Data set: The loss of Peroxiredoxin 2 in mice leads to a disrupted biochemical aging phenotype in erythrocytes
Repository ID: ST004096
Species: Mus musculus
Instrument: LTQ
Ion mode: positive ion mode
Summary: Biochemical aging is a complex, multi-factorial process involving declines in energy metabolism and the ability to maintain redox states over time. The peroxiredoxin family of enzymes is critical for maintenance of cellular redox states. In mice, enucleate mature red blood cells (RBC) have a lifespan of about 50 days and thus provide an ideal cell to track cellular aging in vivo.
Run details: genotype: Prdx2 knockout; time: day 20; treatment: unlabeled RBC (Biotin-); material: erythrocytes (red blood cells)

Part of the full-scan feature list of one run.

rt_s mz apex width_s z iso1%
288 691.1 4.0e5 2 1 56
288 587.1 3.4e5 2 - -
288 700.7 2.7e5 2 1 62
288 693.0 2.7e5 2 - -
288 256.0 1.6e5 3 1 22
288 244.1 1.5e5 2 - -
288 687.5 1.4e5 2 - -
288 859.2 1.3e5 2 1 69
288 688.3 1.2e5 2 - -
289 708.7 4.8e5 2 - -
289 593.5 3.9e5 2 - -
289 586.4 3.2e5 2 - -
289 699.9 3.0e5 2 1 57
289 705.1 1.4e5 2 - -
289 698.3 1.2e5 2 - -
289 576.3 1.1e5 3 - -
289 872.7 9.5e4 2 - -
289 881.9 9.4e4 2 1 84
289 703.6 9.4e4 2 - -
289 616.3 1.6e6 2 1 41
289 594.2 5.1e5 2 1 35
289 726.3 4.3e5 2 1 55
289 718.3 3.5e5 2 1 72
289 601.0 3.3e5 2 - -
289 717.4 2.9e5 2 - -
289 590.9 1.8e5 3 - -
289 710.7 1.5e5 2 - -
289 394.5 1.3e5 5 - -
289 411.7 1.1e5 6 - -
289 448.1 9.4e4 2 1 39
289 721.5 9.4e4 2 - -
290 608.3 4.6e5 2 - -
290 736.1 3.4e5 2 1 75
290 613.0 3.1e5 3 - -
290 609.1 3.0e5 2 - -
290 735.1 2.9e5 2 - -
290 728.4 2.7e5 2 1 30
290 609.9 2.3e5 2 1 53
290 614.3 2.1e5 2 - -
290 605.4 1.6e5 2 - -
290 731.6 1.4e5 2 - -
290 604.3 9.7e4 2 - -
290 622.9 4.8e5 2 1 60
290 630.3 3.8e5 1 - -
290 744.0 3.5e5 2 1 65
290 631.9 2.4e5 3 - -
290 740.5 1.8e5 1 1 10
290 620.7 1.6e5 2 1 61
290 620.1 1.4e5 2 - -
290 228.2 1.0e5 2 - -
290 637.6 4.7e5 2 1 65
290 645.8 3.3e5 2 - -
290 752.8 3.2e5 2 1 53
290 631.1 3.0e5 2 - -
290 632.2 2.8e5 3 1 31
290 762.4 2.3e5 2 - -
290 761.6 1.7e5 2 - -
290 754.6 1.7e5 2 - -
290 634.6 1.4e5 2 - -
290 772.2 1.4e5 1 - -
290 627.6 1.3e5 2 1 61
290 758.0 1.0e5 1 - -
290 749.1 9.9e4 2 - -
291 653.7 2.7e5 1 - -
291 652.4 2.4e5 2 - -
291 645.0 2.2e5 2 - -
291 770.3 2.1e5 2 - -
291 667.0 1.9e5 2 - -
291 771.2 1.7e5 2 - -
291 788.1 1.6e5 1 - -
291 661.5 1.5e5 1 1 61
291 636.3 1.4e5 2 - -
291 780.0 1.4e5 3 - -
291 555.8 1.3e5 4 - -
291 649.4 1.3e5 1 - -
291 779.0 1.1e5 2 - -
291 642.9 1.0e5 1 - -
291 650.5 1.0e5 2 - -
291 659.7 2.7e5 2 - -
291 581.5 2.0e5 1 - -
291 575.2 1.5e5 2 - -
291 582.3 1.3e5 2 - -
291 574.4 1.3e5 1 - -
291 806.5 1.3e5 2 - -
291 669.3 1.0e5 2 - -
291 561.8 1.0e5 3 - -
291 798.7 9.4e4 2 - -
292 675.1 2.2e5 2 1 68
292 674.2 2.0e5 2 - -
292 593.8 2.0e5 2 - -
292 586.9 1.8e5 3 - -
292 667.8 1.7e5 2 1 33
292 580.7 1.6e5 2 - -
292 689.8 1.6e5 2 - -
292 593.2 1.4e5 2 - -
292 697.2 1.4e5 2 - -
292 599.3 1.4e5 3 - -
292 690.7 1.3e5 2 1 23
292 696.4 1.2e5 2 - -
292 600.2 1.2e5 3 - -
292 681.6 1.1e5 2 - -
292 805.5 9.4e4 2 - -
292 606.5 1.6e5 1 - -
292 703.7 1.6e5 2 - -
292 619.2 1.3e5 2 - -
292 612.0 1.2e5 1 - -
292 607.4 1.0e5 1 - -
292 823.2 1.0e5 1 - -
294 186.2 3.3e5 2 1 19
295 225.2 1.4e5 2 - -
295 218.0 1.3e5 2 1 25
295 201.0 9.4e4 11 - -
296 344.3 1.6e5 1 - -
296 288.2 1.3e5 2 1 29
298 394.5 1.1e5 4 - -
298 347.1 1.5e5 2 1 37
298 346.1 1.1e5 2 - -
301 332.2 3.7e5 2 1 24
302 231.1 1.4e5 2 - -
302 248.0 2.2e5 2 1 26
302 253.2 9.8e4 2 - -
303 292.0 1.1e6 2 1 17
303 297.2 3.7e5 2 1 21
303 243.1 9.9e4 2 - -
303 202.1 9.5e4 7 - -
303 372.3 1.2e5 1 1 32
304 300.2 6.5e5 2 1 22
304 232.0 6.0e5 2 1 14
304 263.9 3.8e5 2 1 16
304 269.2 2.9e5 2 1 20
304 215.1 2.1e5 2 - -
304 398.3 1.1e5 2 - -
304 237.2 1.2e5 3 - -
305 254.1 2.0e5 2 - -
305 291.2 1.8e5 1 - -
305 217.1 1.0e5 5 - -
305 302.3 8.1e5 1 1 20
305 424.4 3.0e5 1 1 33
305 448.4 1.5e5 1 1 26
305 454.0 9.5e4 16 - -
306 437.2 7.0e5 2 1 25
306 431.4 4.6e5 3 - -
306 850.9 1.3e5 1 - -
306 432.0 3.1e6 2 1 27
306 474.0 2.8e5 2 1 31
306 446.1 1.0e5 2 - -
306 239.2 9.6e4 4 - -
307 400.4 1.5e6 2 1 31
307 417.2 3.8e5 2 - -
307 418.4 1.7e5 4 - -
307 416.1 1.5e5 3 - -
307 251.0 1.3e5 2 - -
307 422.3 9.5e4 2 - -
307 426.3 8.1e5 2 1 35
308 420.1 1.1e5 6 - -
308 262.0 4.4e6 1 1 15
308 245.1 1.6e6 1 - -
308 267.2 1.1e6 1 1 16
308 510.1 1.0e5 2 - -
309 684.8 1.9e5 2 1 57
309 216.1 1.4e5 2 - -
309 362.1 1.1e5 3 - -
309 411.3 1.1e5 12 - -
309 660.6 1.1e5 2 - -
309 367.3 1.1e5 2 - -
309 811.5 9.8e4 5 - -
309 435.4 1.3e5 3 - -
309 244.1 1.1e5 4 - -
309 387.3 1.0e5 2 - -
309 428.4 4.3e5 2 1 32
309 403.8 2.0e5 2 1 28
310 246.0 8.1e6 2 1 14
310 277.9 6.8e6 2 1 13
310 229.1 3.6e6 2 1 16
310 283.2 2.1e6 2 1 15
310 762.3 8.2e5 2 1 49
310 251.2 5.3e5 2 1 19
310 542.6 5.0e5 2 1 15
310 510.7 2.4e5 2 - -
310 260.0 1.5e5 2 - -
310 536.0 1.2e5 3 - -
310 700.8 1.2e5 2 1 50
310 243.1 1.2e5 2 - -
310 695.2 1.1e5 2 1 57
310 541.7 9.7e4 1 - -
310 784.5 9.7e4 2 - -
310 292.1 9.5e4 2 - -
310 277.0 6.4e5 2 - -
310 794.1 2.7e5 2 1 40
311 354.2 1.4e7 2 1 19
311 359.3 6.5e6 2 1 18
311 336.8 9.7e5 2 1 24
311 732.3 3.5e5 2 1 52
311 375.2 1.8e5 4 - -
311 384.2 2.5e5 3 - -
311 389.3 2.3e5 2 - -
311 776.5 1.1e5 2 - -
312 324.4 2.2e7 2 1 23
312 323.6 2.8e6 2 - -
312 647.1 2.0e6 1 1 42
312 377.4 4.2e5 2 - -
312 340.4 2.0e5 2 - -
312 322.4 1.7e5 3 - -
312 777.5 1.6e5 2 - -
312 376.3 1.0e5 2 - -
312 346.3 2.0e6 2 1 24
312 746.3 1.5e6 2 1 41
312 669.3 1.2e6 2 1 38
312 668.3 3.3e5 2 - -
312 778.1 2.9e5 2 1 48
312 764.3 2.5e5 2 1 55
312 345.4 2.5e5 2 - -
312 383.0 2.1e5 2 - -
312 341.1 1.9e5 2 1 38
312 739.7 1.2e5 2 - -
312 321.3 1.1e5 2 - -
313 790.3 1.0e5 2 1 70
313 760.4 2.3e5 2 1 37
313 320.2 1.2e5 2 - -
313 276.0 1.1e5 2 - -
314 278.1 1.4e5 2 - -
314 660.3 1.1e5 2 1 42
314 245.3 1.1e5 4 - -
314 260.1 5.6e5 2 1 18
314 292.0 2.2e5 2 1 27
314 297.3 2.1e5 2 1 29
314 243.2 1.8e5 2 1 29
314 367.3 1.4e5 2 - -
314 546.2 1.4e5 2 1 50
314 259.4 1.2e5 2 - -
314 291.4 1.1e5 2 - -
314 358.0 1.1e5 3 - -
314 258.1 1.1e5 2 - -
314 366.3 9.7e4 4 - -
315 774.4 2.8e5 2 1 36
315 394.4 1.4e5 3 - -
316 375.2 1.5e5 2 - -
316 811.4 1.2e5 2 - -
316 322.3 2.1e5 2 - -
316 752.9 1.5e5 2 1 44
316 751.6 9.4e4 1 - -
317 335.2 1.8e5 2 - -
317 313.0 1.7e5 2 1 34
317 439.3 1.6e5 3 - -
317 445.4 1.4e5 6 1 48
317 331.0 1.4e5 2 - -
317 372.0 1.4e5 2 1 37
317 747.5 1.1e5 2 - -
317 434.3 1.0e5 2 - -
317 423.1 4.3e5 4 1 31
317 857.3 2.8e5 3 - -
317 330.0 2.4e5 3 - -
317 290.1 1.1e5 2 - -
318 279.0 8.8e5 1 1 17
318 859.0 5.4e5 4 1 43
318 435.4 4.4e5 5 1 25
318 863.1 2.6e5 3 1 66
318 853.9 2.0e5 4 1 40
318 301.2 1.8e5 2 - -
318 337.9 1.8e5 2 - -
318 295.5 1.2e5 2 - -
318 433.3 1.1e5 7 - -
318 289.4 1.0e5 1 - -
318 858.4 2.5e5 3 - -
318 856.2 1.8e5 6 - -
318 834.9 1.6e5 6 1 48
318 718.9 1.3e5 2 1 48
318 419.1 1.3e6 4 1 25
318 274.1 7.8e5 2 1 17
318 411.4 1.3e5 10 - -
318 852.3 1.1e5 4 - -
318 440.1 9.6e4 6 - -
319 257.2 3.3e5 2 1 22
319 441.3 3.1e5 5 1 35
319 477.9 2.7e5 5 1 31
319 811.0 2.4e5 3 - -
319 853.2 2.4e5 3 - -
319 399.2 2.0e5 2 - -
319 311.3 2.0e5 2 1 32
319 418.5 1.7e5 7 - -
319 826.1 1.3e5 4 1 60
319 854.5 1.2e5 5 - -
319 728.8 1.2e5 2 1 58
319 829.5 1.0e5 5 1 70
319 386.2 9.6e4 3 - -
319 273.2 1.1e5 6 - -
320 417.3 2.7e5 5 - -
320 805.5 1.3e5 3 - -
320 804.5 9.9e4 2 - -
321 400.1 5.5e5 2 - -
321 376.1 1.6e5 2 - -
321 292.1 1.3e5 2 - -
321 381.3 1.1e5 4 - -
321 405.3 2.1e5 2 1 25
321 290.1 1.8e5 2 - -
322 401.3 3.6e5 3 1 27
322 399.5 1.3e5 2 - -
322 410.3 1.1e5 9 - -
322 300.1 9.7e4 5 - -
322 396.1 1.2e6 3 1 26
322 344.1 1.2e5 2 - -
322 550.7 2.1e5 2 1 43
322 394.5 1.6e5 2 - -
322 380.1 1.6e5 2 - -
322 288.1 1.5e5 2 1 30
322 302.1 1.1e5 2 - -
323 520.2 5.9e5 2 1 31
323 304.1 2.9e5 2 1 21
323 525.4 2.6e5 2 - -
323 386.2 9.8e4 3 - -
323 458.2 9.4e4 2 - -
323 519.6 1.5e5 3 - -
324 414.2 1.1e5 2 - -
324 214.3 2.5e5 2 1 22
324 352.1 1.3e5 3 - -
325 472.1 9.0e5 1 1 27
325 477.4 2.8e5 1 - -
325 400.2 1.5e5 2 - -
325 782.5 1.0e5 5 1 53
325 380.2 2.3e5 1 - -
325 130.2 1.2e5 110 1 18
325 526.1 1.3e6 2 1 35
325 568.4 1.2e5 1 - -
326 548.3 1.9e5 2 1 30
326 502.1 2.6e6 2 1 25
326 470.2 4.3e5 2 1 36
326 524.3 4.2e5 2 - -
326 544.3 3.1e5 2 1 34
326 566.3 1.2e5 2 1 22
326 475.4 1.2e5 2 - -
326 460.3 1.1e5 2 - -
326 720.4 1.0e5 6 1 49
327 542.3 1.6e5 2 1 47
327 450.1 1.1e5 2 1 41
327 456.2 1.0e5 3 - -
327 520.3 5.3e5 2 - -
327 478.1 2.2e5 2 - -
327 766.5 1.1e5 2 1 52
327 431.4 9.8e4 4 - -
327 426.1 3.3e5 3 1 41
327 678.4 1.5e5 2 1 51
327 810.3 1.1e5 2 - -
327 637.3 1.1e5 2 1 51
327 444.1 1.0e5 4 - -
328 414.2 1.2e6 2 1 29
328 590.3 2.8e5 2 1 37
328 634.4 2.8e5 2 1 31
328 722.4 1.3e5 2 1 55
328 400.1 1.2e5 2 - -
328 530.2 1.1e5 2 - -
328 595.4 9.8e4 2 - -
328 458.2 7.0e5 1 1 34
328 463.4 3.6e5 2 1 36
328 546.3 3.5e5 2 1 53
328 528.2 3.1e5 2 1 36
328 507.4 2.9e5 2 1 27
328 318.1 1.6e5 3 1 34
328 551.5 1.6e5 2 - -
328 382.2 1.6e5 1 - -
328 391.1 1.4e5 20 - -
328 550.4 9.5e4 2 - -
329 419.3 4.6e5 3 - -
329 324.1 3.9e5 1 - -
329 370.1 2.0e5 2 1 36
329 322.6 1.1e5 3 - -
329 375.3 1.1e5 3 - -
329 307.0 1.4e6 2 1 20
329 470.1 8.6e5 1 1 28
329 329.2 3.9e5 2 - -
329 365.9 3.8e5 2 1 21
329 828.6 3.0e5 2 1 49
329 323.4 2.4e5 3 - -
329 475.4 1.8e5 1 - -
329 830.6 1.2e5 2 1 57
329 629.3 1.0e5 3 1 46
329 324.3 1.5e5 8 - -
330 413.5 9.6e4 3 - -
330 813.5 1.4e5 7 - -
331 428.1 1.2e6 3 1 28
331 496.3 5.1e5 2 1 29
331 454.1 2.9e5 2 1 36
331 433.4 2.5e5 3 1 33
331 518.3 1.6e5 2 - -
331 411.4 1.6e5 9 1 40
331 420.3 1.5e5 5 - -
331 425.4 1.5e5 2 - -
331 472.2 9.6e4 4 - -
331 812.5 3.3e5 8 - -
331 810.9 1.9e5 4 - -
331 805.5 1.6e5 2 - -
331 412.0 1.4e5 16 - -
332 361.4 1.4e5 4 - -
332 362.1 4.0e5 3 1 27
332 367.3 1.3e5 3 1 35
332 345.1 1.1e5 4 - -
332 530.2 1.0e6 2 1 25
332 480.2 4.8e5 2 1 28
332 544.3 4.5e5 1 1 33
332 522.3 3.3e5 2 1 32
332 680.1 2.7e5 4 1 52
